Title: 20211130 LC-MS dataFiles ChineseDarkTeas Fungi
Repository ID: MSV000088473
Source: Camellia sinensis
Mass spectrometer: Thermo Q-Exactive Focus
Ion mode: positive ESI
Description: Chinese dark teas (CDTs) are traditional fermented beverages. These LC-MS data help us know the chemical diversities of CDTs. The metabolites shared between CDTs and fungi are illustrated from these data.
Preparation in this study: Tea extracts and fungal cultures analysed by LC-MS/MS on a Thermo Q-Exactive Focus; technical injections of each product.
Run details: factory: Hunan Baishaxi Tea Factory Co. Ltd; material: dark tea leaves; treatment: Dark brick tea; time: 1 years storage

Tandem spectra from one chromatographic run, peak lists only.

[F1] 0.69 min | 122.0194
60.9868 (int. 3)
62.9826 (int. 1)
78.9972 (int. 8)
80.9927 (int. 3)
97.0078 (int. 31)
99.0034 (int. 12)
104.0088 (int. 4)
122.0194 (int. 100)

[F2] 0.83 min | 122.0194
60.9868 (int. 3)
78.9972 (int. 9)
80.9928 (int. 3)
97.0078 (int. 30)
99.0035 (int. 12)
104.0086 (int. 3)
120.0239 (int. 1)
122.0195 (int. 100)

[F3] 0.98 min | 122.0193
60.9867 (int. 4)
78.9972 (int. 8)
80.9925 (int. 2)
97.0078 (int. 30)
99.0035 (int. 11)
104.0086 (int. 4)
120.0237 (int. 1)
122.0194 (int. 100)

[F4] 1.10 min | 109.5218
54.9379 (int. 5)
65.9925 (int. 34)
71.9405 (int. 15)
74.9978 (int. 100)
84.0031 (int. 27)
86.9927 (int. 10)
87.0043 (int. 7)
89.9511 (int. 10)
100.0246 (int. 16)
105.0035 (int. 38)

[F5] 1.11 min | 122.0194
60.9868 (int. 4)
78.9972 (int. 9)
80.9928 (int. 3)
97.0078 (int. 27)
99.0035 (int. 11)
104.0085 (int. 3)
122.0195 (int. 100)

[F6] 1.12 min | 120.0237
60.9870 (int. 21)
78.9972 (int. 51)
84.0113 (int. 6)
88.0836 (int. 4)
97.0078 (int. 100)
100.0246 (int. 4)
102.0133 (int. 16)
102.0220 (int. 21)
120.0240 (int. 99)

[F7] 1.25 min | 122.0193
60.9867 (int. 3)
62.9826 (int. 1)
78.9971 (int. 9)
80.9928 (int. 3)
97.0078 (int. 31)
99.0034 (int. 12)
104.0086 (int. 4)
122.0194 (int. 100)

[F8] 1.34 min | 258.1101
60.0811 (int. 11)
71.0732 (int. 2)
73.0284 (int. 1)
86.0966 (int. 23)
98.9843 (int. 4)
104.1071 (int. 100)
125.0000 (int. 23)
184.0735 (int. 9)
192.0553 (int. 6)
258.1104 (int. 71)

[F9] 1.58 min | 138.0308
60.9867 (int. 3)
64.9056 (int. 2)
78.9971 (int. 3)
99.0033 (int. 4)
115.0148 (int. 40)
122.0192 (int. 11)
124.0152 (int. 100)
133.0255 (int. 6)
136.0348 (int. 11)
138.0315 (int. 3)

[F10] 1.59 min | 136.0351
60.9869 (int. 6)
78.9973 (int. 11)
80.9931 (int. 8)
97.0079 (int. 10)
99.0034 (int. 17)
104.0088 (int. 8)
111.0234 (int. 2)
113.0191 (int. 38)
122.0195 (int. 100)
136.0352 (int. 24)

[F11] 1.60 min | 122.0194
60.9869 (int. 9)
70.0629 (int. 1)
77.9934 (int. 1)
78.9973 (int. 12)
80.9929 (int. 3)
97.0079 (int. 21)
99.0034 (int. 10)
103.9126 (int. 1)
104.0087 (int. 6)
122.0195 (int. 100)

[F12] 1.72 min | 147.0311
55.9349 (int. 7)
78.9973 (int. 3)
97.0079 (int. 9)
99.0036 (int. 4)
106.0042 (int. 3)
122.0194 (int. 3)
124.0152 (int. 100)
128.9509 (int. 15)
142.0258 (int. 17)
147.0312 (int. 4)

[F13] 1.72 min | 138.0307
78.9972 (int. 4)
97.0082 (int. 8)
99.0034 (int. 8)
113.0190 (int. 4)
115.0149 (int. 35)
122.0195 (int. 14)
124.0152 (int. 100)
133.0254 (int. 18)
136.0350 (int. 10)
138.0308 (int. 3)

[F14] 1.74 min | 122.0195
58.9609 (int. 1)
60.9868 (int. 3)
78.9972 (int. 8)
80.9928 (int. 3)
97.0079 (int. 32)
99.0035 (int. 11)
104.0088 (int. 3)
120.0239 (int. 1)
122.0195 (int. 100)

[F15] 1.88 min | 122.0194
60.9868 (int. 3)
78.9972 (int. 9)
80.9927 (int. 3)
97.0078 (int. 29)
99.0035 (int. 11)
104.0088 (int. 3)
122.0195 (int. 100)

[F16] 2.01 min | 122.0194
60.9868 (int. 3)
78.9972 (int. 8)
80.9927 (int. 3)
97.0078 (int. 30)
99.0034 (int. 12)
104.0087 (int. 4)
122.0195 (int. 100)

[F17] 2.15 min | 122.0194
60.9868 (int. 3)
62.9826 (int. 1)
78.9972 (int. 9)
80.9925 (int. 3)
97.0078 (int. 29)
99.0035 (int. 11)
104.0087 (int. 4)
122.0195 (int. 100)

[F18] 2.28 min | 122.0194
60.9868 (int. 3)
78.9972 (int. 9)
80.9927 (int. 3)
97.0078 (int. 31)
99.0035 (int. 13)
104.0088 (int. 4)
122.0195 (int. 100)

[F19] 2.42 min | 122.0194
60.9868 (int. 7)
63.9360 (int. 1)
78.9972 (int. 12)
80.9930 (int. 4)
97.0078 (int. 21)
99.0034 (int. 10)
104.0089 (int. 4)
122.0195 (int. 100)

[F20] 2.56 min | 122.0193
60.9868 (int. 4)
78.9972 (int. 8)
80.9928 (int. 4)
97.0078 (int. 31)
99.0034 (int. 12)
104.0087 (int. 4)
122.0194 (int. 100)

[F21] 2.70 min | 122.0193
60.9868 (int. 3)
78.9971 (int. 8)
80.9927 (int. 3)
97.0078 (int. 29)
99.0034 (int. 12)
104.0087 (int. 3)
120.0237 (int. 1)
122.0194 (int. 100)

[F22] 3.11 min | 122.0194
60.9868 (int. 3)
78.9972 (int. 8)
80.9927 (int. 3)
97.0078 (int. 32)
99.0034 (int. 13)
104.0087 (int. 3)
122.0195 (int. 100)

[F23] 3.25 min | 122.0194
60.9868 (int. 3)
78.9972 (int. 8)
80.9928 (int. 3)
97.0078 (int. 30)
99.0035 (int. 13)
104.0086 (int. 4)
122.0195 (int. 100)

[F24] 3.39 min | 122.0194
60.9868 (int. 4)
62.9827 (int. 1)
78.9972 (int. 8)
79.0182 (int. 1)
80.9927 (int. 4)
97.0078 (int. 32)
99.0035 (int. 12)
104.0087 (int. 3)
122.0195 (int. 100)

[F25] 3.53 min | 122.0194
60.9868 (int. 3)
78.9972 (int. 8)
80.9928 (int. 3)
97.0078 (int. 30)
99.0034 (int. 13)
104.0086 (int. 4)
122.0194 (int. 100)

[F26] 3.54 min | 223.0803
84.9594 (int. 3)
91.8682 (int. 3)
176.9809 (int. 23)
177.0089 (int. 3)
194.9902 (int. 4)
199.9969 (int. 26)
218.7845 (int. 3)
223.0804 (int. 100)

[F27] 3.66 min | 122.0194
60.9868 (int. 3)
78.9972 (int. 8)
80.9927 (int. 3)
97.0078 (int. 34)
99.0034 (int. 12)
104.0088 (int. 3)
120.0240 (int. 1)
122.0194 (int. 100)

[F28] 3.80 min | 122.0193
60.9868 (int. 3)
62.9827 (int. 1)
78.9972 (int. 8)
80.9927 (int. 3)
97.0078 (int. 29)
99.0034 (int. 12)
104.0087 (int. 4)
122.0194 (int. 100)

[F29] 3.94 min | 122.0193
60.9868 (int. 3)
78.9971 (int. 9)
80.9927 (int. 3)
97.0077 (int. 33)
99.0033 (int. 10)
104.0086 (int. 3)
120.0234 (int. 1)
122.0194 (int. 100)

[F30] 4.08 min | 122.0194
60.9868 (int. 4)
78.9972 (int. 9)
80.9927 (int. 3)
97.0078 (int. 33)
99.0035 (int. 13)
104.0087 (int. 4)
120.0242 (int. 1)
122.0195 (int. 100)

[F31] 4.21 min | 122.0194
56.9652 (int. 1)
60.9869 (int. 3)
78.9972 (int. 8)
79.0182 (int. 1)
80.9928 (int. 3)
88.0233 (int. 1)
97.0078 (int. 33)
99.0035 (int. 12)
104.0087 (int. 3)
122.0195 (int. 100)

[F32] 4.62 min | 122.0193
56.9653 (int. 3)
60.9867 (int. 3)
78.9972 (int. 6)
79.0180 (int. 4)
80.9926 (int. 3)
88.0234 (int. 3)
97.0078 (int. 33)
99.0034 (int. 11)
104.0085 (int. 3)
122.0194 (int. 100)

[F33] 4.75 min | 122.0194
56.9652 (int. 2)
60.9868 (int. 9)
78.9972 (int. 11)
80.9930 (int. 2)
88.0229 (int. 2)
97.0078 (int. 19)
99.0034 (int. 8)
104.0086 (int. 3)
122.0195 (int. 100)

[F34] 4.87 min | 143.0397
56.9652 (int. 14)
70.0128 (int. 10)
78.9971 (int. 16)
79.0180 (int. 45)
88.0234 (int. 18)
97.0078 (int. 46)
102.0132 (int. 9)
102.0221 (int. 11)
114.1153 (int. 21)
120.0238 (int. 100)

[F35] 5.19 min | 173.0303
80.9927 (int. 5)
99.0033 (int. 23)
104.0091 (int. 6)
122.0194 (int. 51)
132.0036 (int. 25)
150.0144 (int. 100)

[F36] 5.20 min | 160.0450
56.9427 (int. 20)
56.9652 (int. 36)
72.9373 (int. 7)
110.0128 (int. 7)
113.9640 (int. 41)
119.0185 (int. 10)
128.0240 (int. 35)
135.0665 (int. 8)
137.0293 (int. 100)
146.0344 (int. 29)

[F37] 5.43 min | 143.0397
56.9653 (int. 24)
60.9869 (int. 4)
70.0128 (int. 31)
78.9972 (int. 17)
79.0180 (int. 100)
88.0233 (int. 36)
97.0078 (int. 26)
102.0132 (int. 5)
114.1156 (int. 19)
120.0237 (int. 64)

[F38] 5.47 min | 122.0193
56.9652 (int. 14)
60.9869 (int. 3)
70.0127 (int. 6)
78.9972 (int. 8)
79.0180 (int. 18)
88.0234 (int. 9)
97.0078 (int. 36)
99.0034 (int. 14)
104.0088 (int. 4)
122.0194 (int. 100)

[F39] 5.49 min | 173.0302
51.9094 (int. 3)
56.0795 (int. 3)
70.9995 (int. 4)
80.9927 (int. 6)
99.0034 (int. 22)
104.0086 (int. 9)
118.1278 (int. 4)
122.0195 (int. 82)
132.0035 (int. 26)
150.0145 (int. 100)

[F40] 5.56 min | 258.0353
137.0236 (int. 11)
159.0033 (int. 6)
173.0193 (int. 2)
177.0140 (int. 4)
191.0294 (int. 9)
198.9984 (int. 4)
217.0092 (int. 3)
235.0191 (int. 30)
240.0247 (int. 13)
258.0355 (int. 100)

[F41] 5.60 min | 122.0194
56.9652 (int. 16)
60.9868 (int. 2)
70.0126 (int. 5)
78.9973 (int. 7)
79.0181 (int. 21)
88.0233 (int. 11)
97.0078 (int. 33)
99.0034 (int. 11)
104.0089 (int. 3)
122.0194 (int. 100)

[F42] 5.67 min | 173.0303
80.9929 (int. 5)
97.0078 (int. 9)
99.0034 (int. 33)
104.0089 (int. 4)
122.0195 (int. 79)
126.9983 (int. 4)
132.0038 (int. 22)
148.9767 (int. 4)
149.9797 (int. 3)
150.0144 (int. 100)

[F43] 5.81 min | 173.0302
80.9930 (int. 5)
97.0078 (int. 8)
99.0034 (int. 33)
104.0088 (int. 5)
122.0194 (int. 75)
126.9981 (int. 3)
132.0038 (int. 22)
148.9771 (int. 4)
149.9411 (int. 2)
150.0144 (int. 100)

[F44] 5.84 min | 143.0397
56.9652 (int. 29)
60.9869 (int. 10)
70.0129 (int. 27)
78.9972 (int. 14)
79.0180 (int. 100)
88.0234 (int. 48)
97.0079 (int. 28)
102.0132 (int. 4)
114.1152 (int. 15)
120.0238 (int. 63)

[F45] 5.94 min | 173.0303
80.9928 (int. 5)
97.0076 (int. 7)
99.0034 (int. 28)
104.0088 (int. 4)
122.0195 (int. 73)
126.9980 (int. 4)
132.0038 (int. 20)
148.9772 (int. 3)
149.9809 (int. 3)
150.0144 (int. 100)

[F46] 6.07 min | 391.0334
56.9653 (int. 23)
84.9598 (int. 100)
149.0240 (int. 32)
176.0984 (int. 17)
241.0012 (int. 38)
308.0182 (int. 18)
363.0372 (int. 22)
381.0471 (int. 17)
391.0320 (int. 62)

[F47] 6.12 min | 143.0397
56.9652 (int. 29)
70.0128 (int. 23)
78.9972 (int. 11)
79.0180 (int. 100)
85.0761 (int. 5)
88.0233 (int. 47)
97.0078 (int. 49)
102.0223 (int. 7)
114.1153 (int. 18)
120.0238 (int. 94)

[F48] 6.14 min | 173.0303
69.0479 (int. 3)
78.9974 (int. 5)
80.9930 (int. 5)
99.0034 (int. 22)
104.0087 (int. 6)
122.0195 (int. 73)
132.0037 (int. 21)
144.1833 (int. 4)
150.0143 (int. 100)

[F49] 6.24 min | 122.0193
56.9652 (int. 19)
70.0127 (int. 6)
78.9971 (int. 7)
79.0180 (int. 27)
80.9929 (int. 3)
88.0234 (int. 11)
97.0078 (int. 34)
99.0034 (int. 14)
104.0086 (int. 3)
122.0194 (int. 100)

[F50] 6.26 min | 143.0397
56.9652 (int. 30)
60.9580 (int. 5)
70.0127 (int. 26)
78.9972 (int. 9)
79.0180 (int. 100)
88.0233 (int. 34)
97.0077 (int. 35)
102.0220 (int. 5)
114.1153 (int. 16)
120.0238 (int. 68)

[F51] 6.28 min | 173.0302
78.9971 (int. 3)
80.9930 (int. 3)
97.0078 (int. 7)
99.0034 (int. 29)
104.0086 (int. 7)
122.0195 (int. 72)
132.0038 (int. 22)
148.9769 (int. 4)
149.9787 (int. 4)
150.0143 (int. 100)

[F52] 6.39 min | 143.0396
56.9652 (int. 33)
70.0127 (int. 27)
78.9972 (int. 11)
79.0180 (int. 100)
88.0233 (int. 47)
97.0078 (int. 38)
102.0132 (int. 6)
102.0220 (int. 7)
114.1154 (int. 17)
120.0238 (int. 82)

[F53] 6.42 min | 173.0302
80.9929 (int. 4)
97.0077 (int. 6)
99.0034 (int. 33)
104.0089 (int. 6)
122.0194 (int. 77)
132.0037 (int. 20)
148.9774 (int. 3)
149.9797 (int. 3)
150.0143 (int. 100)
173.0304 (int. 3)

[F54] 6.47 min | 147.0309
60.9868 (int. 3)
78.9972 (int. 5)
91.0544 (int. 13)
97.0077 (int. 5)
99.0034 (int. 3)
106.0043 (int. 3)
119.0493 (int. 17)
124.0151 (int. 100)
142.0255 (int. 8)
147.0313 (int. 4)

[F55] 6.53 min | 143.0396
56.9652 (int. 32)
61.0075 (int. 5)
70.0127 (int. 25)
78.9972 (int. 11)
79.0180 (int. 100)
88.0233 (int. 44)
97.0078 (int. 36)
102.0223 (int. 5)
114.1152 (int. 12)
120.0238 (int. 72)

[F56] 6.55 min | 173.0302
80.9928 (int. 4)
97.0080 (int. 8)
99.0034 (int. 32)
104.0087 (int. 5)
122.0194 (int. 84)
126.9981 (int. 4)
132.0038 (int. 16)
148.9773 (int. 2)
149.9787 (int. 4)
150.0143 (int. 100)

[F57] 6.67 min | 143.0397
56.9652 (int. 33)
70.0127 (int. 25)
78.9972 (int. 10)
79.0180 (int. 100)
88.0233 (int. 39)
97.0078 (int. 36)
102.0132 (int. 6)
102.0219 (int. 5)
114.1152 (int. 15)
120.0238 (int. 71)

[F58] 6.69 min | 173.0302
80.9929 (int. 4)
97.0079 (int. 7)
99.0034 (int. 29)
104.0088 (int. 3)
107.9502 (int. 1)
122.0194 (int. 70)
132.0038 (int. 21)
148.9773 (int. 2)
149.9799 (int. 3)
150.0143 (int. 100)

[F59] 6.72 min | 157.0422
56.9651 (int. 5)
68.9088 (int. 2)
92.0579 (int. 5)
119.0688 (int. 51)
120.0766 (int. 100)
142.0261 (int. 3)
144.9297 (int. 3)
157.0420 (int. 94)

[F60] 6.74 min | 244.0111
63.0519 (int. 3)
120.0766 (int. 8)
156.0386 (int. 17)
157.0422 (int. 23)
203.0480 (int. 24)
244.0113 (int. 100)
